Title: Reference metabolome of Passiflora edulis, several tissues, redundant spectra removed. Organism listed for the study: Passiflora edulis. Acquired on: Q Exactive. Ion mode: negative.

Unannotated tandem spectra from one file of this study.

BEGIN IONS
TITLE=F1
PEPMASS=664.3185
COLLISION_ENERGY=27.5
61.987 999
END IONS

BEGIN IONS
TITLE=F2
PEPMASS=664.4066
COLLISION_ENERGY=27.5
61.987 999
END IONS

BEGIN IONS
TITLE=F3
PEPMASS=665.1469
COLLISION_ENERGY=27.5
61.987 51
109.028 42
133.028 100
257.045 100
275.055 69
285.040 507
286.044 39
297.040 257
298.047 69
299.055 82
301.035 279
309.040 201
311.055 83
325.035 37
327.051 370
328.054 39
337.035 109
411.072 999
412.075 121
473.108 51
575.140 347
576.139 48
END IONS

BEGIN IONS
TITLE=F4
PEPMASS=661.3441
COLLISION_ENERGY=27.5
57.033 61
59.013 324
61.987 341
71.012 405
73.028 106
78.958 113
83.013 102
85.028 92
87.008 573
89.023 288
101.023 387
113.023 342
119.034 102
143.034 138
161.045 90
179.055 145
277.217 999
278.221 97
291.232 219
319.228 121
323.098 315
327.210 70
341.108 767
353.145 66
367.135 97
404.850 76
577.269 189
601.320 128
END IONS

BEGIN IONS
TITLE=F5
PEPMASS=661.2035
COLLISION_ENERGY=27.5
59.012 46
71.012 35
96.959 999
477.236 36
519.244 83
END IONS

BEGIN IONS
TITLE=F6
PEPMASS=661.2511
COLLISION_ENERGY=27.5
59.013 181
106.065 120
137.023 176
165.018 920
166.026 132
175.024 86
179.034 165
180.042 410
181.050 158
195.066 534
215.118 176
225.076 409
227.118 245
229.133 105
238.111 233
253.134 452
257.129 436
301.119 121
315.134 125
319.129 137
341.114 147
387.145 245
417.156 188
436.188 135
595.216 315
599.249 309
617.261 999
618.265 211
END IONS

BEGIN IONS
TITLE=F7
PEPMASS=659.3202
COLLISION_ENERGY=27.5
59.012 157
61.987 999
71.013 71
78.958 288
80.964 78
96.968 40
152.995 194
171.005 88
171.102 33
211.132 43
216.211 34
286.158 36
363.121 38
392.029 38
488.984 34
577.269 118
623.343 51
END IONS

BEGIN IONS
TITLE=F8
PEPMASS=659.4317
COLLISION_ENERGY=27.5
59.012 999
END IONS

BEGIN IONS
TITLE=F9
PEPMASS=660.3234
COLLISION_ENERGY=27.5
61.987 999
END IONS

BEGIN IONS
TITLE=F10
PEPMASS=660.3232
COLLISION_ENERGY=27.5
61.987 999
END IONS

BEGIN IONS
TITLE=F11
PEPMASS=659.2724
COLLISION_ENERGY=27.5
59.012 165
61.987 197
80.964 190
122.060 255
140.071 210
148.076 252
173.071 458
211.134 348
253.134 113
267.077 118
281.093 111
282.102 133
287.141 160
295.109 300
297.124 900
323.103 800
341.113 107
367.093 351
399.120 247
471.153 262
547.233 144
565.248 173
583.259 175
609.235 185
627.246 999
628.249 253
641.255 122
659.269 920
END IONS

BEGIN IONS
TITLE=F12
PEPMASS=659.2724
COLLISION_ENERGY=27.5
59.012 308
61.987 619
70.072 80
71.013 167
73.028 75
78.958 109
89.023 112
94.065 160
96.959 92
101.023 103
106.065 88
118.065 112
120.081 94
124.076 122
152.995 112
281.093 100
283.109 187
295.109 142
418.178 73
420.195 135
496.208 267
522.187 76
565.244 120
566.331 245
609.234 151
641.261 999
642.263 226
659.276 509
END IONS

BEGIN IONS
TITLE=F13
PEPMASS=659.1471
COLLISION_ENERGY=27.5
71.013 647
83.013 506
85.028 516
96.959 475
97.028 522
107.013 528
109.028 580
111.008 554
121.028 754
123.008 507
125.024 919
127.003 513
135.044 549
137.023 663
139.003 470
139.039 493
149.023 786
151.039 576
153.019 999
165.018 827
167.034 598
178.998 556
191.034 470
193.014 515
195.029 576
207.029 589
301.056 471
479.103 704
END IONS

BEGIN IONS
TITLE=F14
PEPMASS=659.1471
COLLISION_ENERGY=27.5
59.013 276
109.028 265
125.023 361
137.023 408
149.023 259
151.039 292
165.019 305
167.034 490
177.019 392
179.034 394
191.034 405
193.013 400
195.029 320
207.029 435
209.045 412
219.029 547
235.024 751
313.072 267
357.062 375
369.062 464
383.062 385
387.074 284
399.072 308
521.092 312
608.135 277
609.147 760
625.141 425
659.144 999
END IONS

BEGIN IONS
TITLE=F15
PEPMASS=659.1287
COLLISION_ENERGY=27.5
79.956 32
96.959 999
END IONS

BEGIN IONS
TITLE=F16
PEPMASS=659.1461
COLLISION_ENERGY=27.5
93.033 400
97.028 286
109.028 415
121.028 396
123.044 290
125.023 700
137.023 586
139.039 327
149.023 365
151.039 268
153.019 832
161.023 327
163.039 268
165.018 371
167.034 297
177.019 256
179.034 302
193.013 328
195.029 346
207.029 388
219.029 344
235.024 389
303.072 259
491.103 374
539.105 440
625.142 285
641.141 273
659.145 999
END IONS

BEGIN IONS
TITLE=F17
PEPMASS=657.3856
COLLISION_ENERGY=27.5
59.012 82
61.987 67
71.013 50
85.028 33
101.023 23
135.044 31
136.052 338
149.060 116
150.068 198
151.025 145
163.076 36
164.083 63
165.091 222
179.106 58
209.118 38
211.133 38
257.129 24
279.113 24
283.068 123
329.233 59
434.304 39
449.326 166
450.334 28
477.321 36
495.334 261
496.339 41
581.243 42
657.386 999
END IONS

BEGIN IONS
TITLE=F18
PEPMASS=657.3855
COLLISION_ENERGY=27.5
59.013 28
61.987 13
71.012 15
135.044 34
136.052 344
149.060 77
150.068 82
162.068 27
163.076 24
164.083 42
165.091 164
179.106 25
209.117 21
211.133 31
315.216 17
329.233 63
431.316 19
434.306 49
448.319 16
449.327 150
450.330 15
476.314 20
477.319 38
494.323 36
495.332 298
496.336 44
563.232 15
657.385 999
END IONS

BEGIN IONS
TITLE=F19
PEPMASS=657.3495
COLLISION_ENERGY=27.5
59.012 574
61.987 150
71.013 435
85.028 163
87.008 136
89.023 145
101.023 268
113.023 189
134.060 229
209.118 277
211.134 264
235.082 142
299.104 161
329.249 196
373.238 628
385.238 191
391.248 653
403.249 705
404.252 132
409.259 161
421.259 361
496.210 158
563.230 191
609.328 999
610.329 185
625.231 123
627.338 427
639.338 620
END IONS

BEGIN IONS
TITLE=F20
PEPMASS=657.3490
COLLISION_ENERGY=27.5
59.012 145
61.987 53
71.012 96
80.964 27
83.049 58
85.028 37
89.023 48
101.023 56
113.023 32
125.096 87
171.102 183
185.117 34
207.139 52
209.118 197
211.133 256
227.128 37
233.154 315
234.158 28
235.132 42
249.149 116
253.093 69
341.248 29
385.238 94
403.248 190
421.258 111
639.338 339
640.340 67
657.349 999
END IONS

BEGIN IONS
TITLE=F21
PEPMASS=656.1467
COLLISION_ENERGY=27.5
133.028 45
285.041 41
297.039 43
298.048 97
299.056 122
313.035 196
327.051 500
339.049 41
357.061 156
431.099 118
593.151 999
594.153 129
END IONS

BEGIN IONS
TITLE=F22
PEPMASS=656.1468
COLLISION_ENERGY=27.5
59.013 78
61.987 63
71.012 66
89.023 36
101.023 42
109.028 42
114.055 97
133.028 93
163.002 45
201.018 34
257.045 62
275.056 37
285.040 460
286.045 32
297.040 338
298.044 44
301.035 147
309.040 72
311.056 129
327.050 103
337.035 168
351.050 35
393.061 33
411.072 999
412.076 139
575.142 105
597.276 53
END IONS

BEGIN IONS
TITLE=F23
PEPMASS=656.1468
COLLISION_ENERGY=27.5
59.012 34
133.028 51
151.002 32
284.032 139
285.040 999
286.044 71
593.151 793
594.155 131
END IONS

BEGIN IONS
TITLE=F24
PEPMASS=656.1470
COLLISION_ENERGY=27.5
61.987 43
133.029 49
298.047 57
311.055 33
312.063 52
313.071 56
327.051 38
339.050 70
341.066 35
369.061 270
370.065 36
381.061 34
399.072 209
400.074 33
429.083 38
473.110 32
489.104 89
593.151 999
594.154 173
END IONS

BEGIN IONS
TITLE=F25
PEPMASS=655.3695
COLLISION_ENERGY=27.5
59.012 213
61.987 81
71.012 48
73.028 23
80.964 43
85.028 20
101.023 33
135.044 32
136.052 430
149.060 84
150.068 43
162.068 32
164.083 46
165.091 171
209.118 27
211.133 20
225.007 20
327.218 123
429.301 26
432.286 47
447.311 169
448.315 21
475.308 26
492.311 25
493.316 294
494.320 53
637.321 21
655.371 999
END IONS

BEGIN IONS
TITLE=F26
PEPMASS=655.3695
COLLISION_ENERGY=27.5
59.012 213
61.987 81
71.012 48
73.028 23
80.964 43
85.028 20
101.023 33
135.044 32
136.052 430
149.060 84
150.068 43
162.068 32
164.083 46
165.091 171
209.118 27
211.133 20
225.007 20
327.218 123
429.301 26
432.286 47
447.311 169
448.315 21
475.308 26
492.311 25
493.316 294
494.320 53
637.321 21
655.371 999
END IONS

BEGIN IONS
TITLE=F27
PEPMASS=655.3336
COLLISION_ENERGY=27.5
59.013 315
61.987 52
71.012 92
89.023 54
101.023 73
113.023 41
125.096 70
171.102 186
185.118 53
205.123 92
207.102 63
211.133 123
221.154 51
225.112 56
231.138 52
233.119 48
247.134 115
249.149 86
253.092 57
339.232 80
373.239 43
383.222 150
401.233 337
402.237 52
419.244 292
637.323 305
638.323 43
655.333 999
END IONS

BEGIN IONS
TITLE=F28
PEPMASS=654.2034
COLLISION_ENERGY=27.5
59.013 999
61.987 90
68.013 148
69.033 98
71.012 256
85.028 86
87.007 99
101.023 140
110.023 116
115.002 110
125.023 117
135.044 102
147.044 240
151.003 120
153.018 80
161.044 109
175.025 218
203.056 123
230.066 615
276.088 97
297.061 103
312.061 81
370.063 97
399.070 113
400.075 81
563.136 101
564.143 399
565.145 81
END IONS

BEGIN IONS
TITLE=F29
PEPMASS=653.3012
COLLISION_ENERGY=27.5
78.958 999
149.000 44
285.126 38
447.134 67
653.301 567
END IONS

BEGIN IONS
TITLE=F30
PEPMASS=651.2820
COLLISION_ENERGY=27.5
61.987 31
417.171 17
431.150 45
432.157 29
445.167 126
446.174 157
447.179 34
459.181 81
460.190 238
461.197 155
474.201 19
475.215 93
504.180 18
518.193 39
519.204 55
591.228 18
592.232 19
606.248 166
607.250 38
620.263 164
621.272 555
622.272 100
651.282 999
END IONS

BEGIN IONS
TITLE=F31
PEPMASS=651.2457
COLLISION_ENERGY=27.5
59.013 9
78.958 8
101.971 6
149.139 9
211.087 11
431.154 9
445.173 9
447.148 8
448.151 16
459.184 9
460.185 8
461.159 10
477.190 12
489.152 110
490.162 35
491.173 31
503.170 19
504.180 59
505.189 50
506.192 18
515.172 16
545.185 14
549.177 49
564.203 9
591.225 57
592.231 18
619.215 10
651.246 999
END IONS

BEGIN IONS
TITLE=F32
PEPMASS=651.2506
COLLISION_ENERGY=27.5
59.012 389
71.013 393
73.028 197
83.013 42
85.028 132
87.008 56
89.023 267
101.023 430
103.039 36
113.023 143
119.034 109
125.023 43
131.034 62
143.034 106
145.050 216
161.045 167
163.060 63
179.055 295
205.071 87
221.066 41
247.082 67
325.115 41
367.124 999
368.129 93
427.145 90
429.177 44
591.230 390
592.233 58
END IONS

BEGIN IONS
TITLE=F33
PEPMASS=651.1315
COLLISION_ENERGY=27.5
59.012 48
61.987 81
96.959 48
133.028 49
193.050 46
297.042 44
298.049 64
299.057 57
311.056 57
312.064 88
313.073 84
327.052 90
339.051 101
341.066 45
353.069 40
367.046 71
369.060 201
385.056 140
397.057 78
399.071 185
415.065 145
441.082 60
457.079 45
459.092 145
475.088 514
476.089 49
561.125 999
562.128 154
END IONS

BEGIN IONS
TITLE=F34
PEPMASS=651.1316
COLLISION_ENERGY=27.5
59.013 297
71.013 206
72.992 278
89.023 296
101.023 140
131.034 76
133.029 76
149.045 203
191.055 117
295.060 66
298.048 67
309.076 131
311.056 79
312.064 87
313.071 86
324.099 65
325.108 121
339.051 116
339.123 87
369.061 293
385.055 111
397.055 82
399.072 240
415.065 116
459.092 185
475.089 430
561.125 999
562.126 197
END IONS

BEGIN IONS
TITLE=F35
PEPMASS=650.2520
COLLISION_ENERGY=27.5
58.028 51
59.012 36
74.023 115
86.023 38
99.055 90
128.034 250
143.045 382
146.045 34
160.006 97
177.033 34
179.045 72
210.088 68
254.078 80
272.089 151
288.066 51
306.076 999
307.079 53
END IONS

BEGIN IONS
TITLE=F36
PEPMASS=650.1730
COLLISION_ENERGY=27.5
59.012 115
71.012 149
113.023 100
123.044 103
125.023 127
135.044 126
137.023 159
151.039 83
153.018 133
165.018 95
167.035 135
177.018 91
179.034 103
195.030 96
209.045 110
337.071 193
353.068 98
367.077 134
368.097 117
443.097 101
457.112 113
473.109 149
530.131 580
531.132 115
577.155 157
593.149 151
632.160 94
650.172 999
END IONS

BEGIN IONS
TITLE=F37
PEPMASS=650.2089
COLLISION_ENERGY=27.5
59.012 999
71.012 70
85.028 40
101.023 34
113.023 38
121.028 183
161.044 63
209.045 143
269.103 41
END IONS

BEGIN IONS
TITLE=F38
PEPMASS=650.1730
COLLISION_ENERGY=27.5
59.012 115
71.012 149
113.023 100
123.044 103
125.023 127
135.044 126
137.023 159
151.039 83
153.018 133
165.018 95
167.035 135
177.018 91
179.034 103
195.030 96
209.045 110
337.071 193
353.068 98
367.077 134
368.097 117
443.097 101
457.112 113
473.109 149
530.131 580
531.132 115
577.155 157
593.149 151
632.160 94
650.172 999
END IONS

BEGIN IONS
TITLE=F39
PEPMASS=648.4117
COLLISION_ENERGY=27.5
61.987 999
END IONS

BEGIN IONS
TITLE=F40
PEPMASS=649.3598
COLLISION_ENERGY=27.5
59.013 291
61.987 39
71.013 132
73.028 52
83.013 29
85.028 82
87.007 32
89.023 34
99.007 18
101.023 81
113.023 61
161.045 30
341.247 26
369.279 32
371.296 25
403.285 20
413.268 18
415.285 230
416.289 35
445.296 155
446.296 23
447.276 28
589.338 590
590.341 115
607.349 234
608.351 48
649.359 999
END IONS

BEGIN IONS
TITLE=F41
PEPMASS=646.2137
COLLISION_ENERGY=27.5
61.987 999
END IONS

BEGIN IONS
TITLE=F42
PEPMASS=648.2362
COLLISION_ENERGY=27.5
58.028 44
74.023 115
78.958 120
86.023 48
99.055 99
128.034 273
143.045 384
146.045 32
160.006 102
177.033 34
179.045 83
210.088 70
254.078 96
272.089 176
288.066 62
306.076 999
307.079 64
443.280 46
444.282 56
END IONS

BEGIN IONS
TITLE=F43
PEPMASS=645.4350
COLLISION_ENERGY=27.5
61.987 46
147.117 36
169.122 35
181.123 34
197.117 92
199.134 47
211.133 134
215.105 48
233.116 508
293.213 90
311.223 999
312.227 106
333.204 75
618.340 42
645.436 115
END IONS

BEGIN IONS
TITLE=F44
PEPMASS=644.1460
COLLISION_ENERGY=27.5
57.033 33
59.012 999
69.033 145
71.012 269
83.012 68
85.028 115
87.007 81
95.013 52
97.028 149
99.007 69
111.007 57
113.023 67
127.039 70
129.018 209
141.018 241
147.044 31
159.029 147
177.039 40
201.040 556
219.050 169
230.066 68
END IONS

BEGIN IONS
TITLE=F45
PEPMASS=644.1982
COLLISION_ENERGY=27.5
61.987 999
END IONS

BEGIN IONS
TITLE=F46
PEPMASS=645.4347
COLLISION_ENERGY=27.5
127.075 126
183.138 35
223.131 86
233.115 70
262.118 98
267.121 119
311.223 163
333.204 999
334.208 105
END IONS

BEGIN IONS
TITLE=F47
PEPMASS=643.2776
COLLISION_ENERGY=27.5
59.013 138
71.013 78
80.964 78
96.959 239
197.118 157
204.066 116
209.118 134
212.058 105
237.103 86
239.082 85
253.062 96
253.098 96
255.113 77
267.078 122
268.086 79
268.119 76
269.129 91
280.085 82
281.093 260
295.109 222
296.116 252
297.122 78
299.103 66
373.140 68
495.201 156
567.261 91
611.251 370
643.279 999
END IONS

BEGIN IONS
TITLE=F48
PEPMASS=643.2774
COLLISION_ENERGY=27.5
59.012 122
61.987 125
96.959 342
96.968 85
148.076 94
162.055 74
197.117 271
209.118 204
239.082 100
253.062 132
253.097 150
267.077 149
268.085 95
268.120 66
269.130 97
271.145 137
280.086 134
281.093 324
295.109 458
296.116 323
297.123 116
327.136 74
340.106 86
371.123 86
567.261 259
611.251 999
612.252 215
643.272 200
END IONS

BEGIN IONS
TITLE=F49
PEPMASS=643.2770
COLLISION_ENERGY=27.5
59.013 71
61.987 100
96.959 72
161.047 57
204.066 51
212.059 75
237.103 61
239.082 75
252.126 66
253.061 89
253.098 81
255.113 60
267.078 109
267.112 63
268.086 87
268.119 74
280.085 62
281.093 211
295.109 186
296.116 203
297.123 74
299.104 68
340.106 62
372.131 72
373.141 71
495.200 186
611.253 130
643.276 999
END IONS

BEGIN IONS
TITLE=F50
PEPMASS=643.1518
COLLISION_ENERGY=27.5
71.012 495
111.007 526
121.028 560
125.024 825
137.023 487
139.039 607
151.039 457
153.018 962
165.018 457
167.035 404
179.034 532
181.013 470
191.033 460
193.013 512
195.029 406
207.030 426
221.009 403
235.024 460
303.071 533
327.049 559
435.093 464
447.095 999
473.107 491
491.106 544
523.108 542
593.151 452
609.146 409
643.153 823
END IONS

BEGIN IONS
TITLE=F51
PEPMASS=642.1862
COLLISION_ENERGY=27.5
59.012 36
113.006 999
176.071 613
177.074 31
484.182 402
485.185 46
528.174 41
562.160 670
563.164 75
642.184 122
END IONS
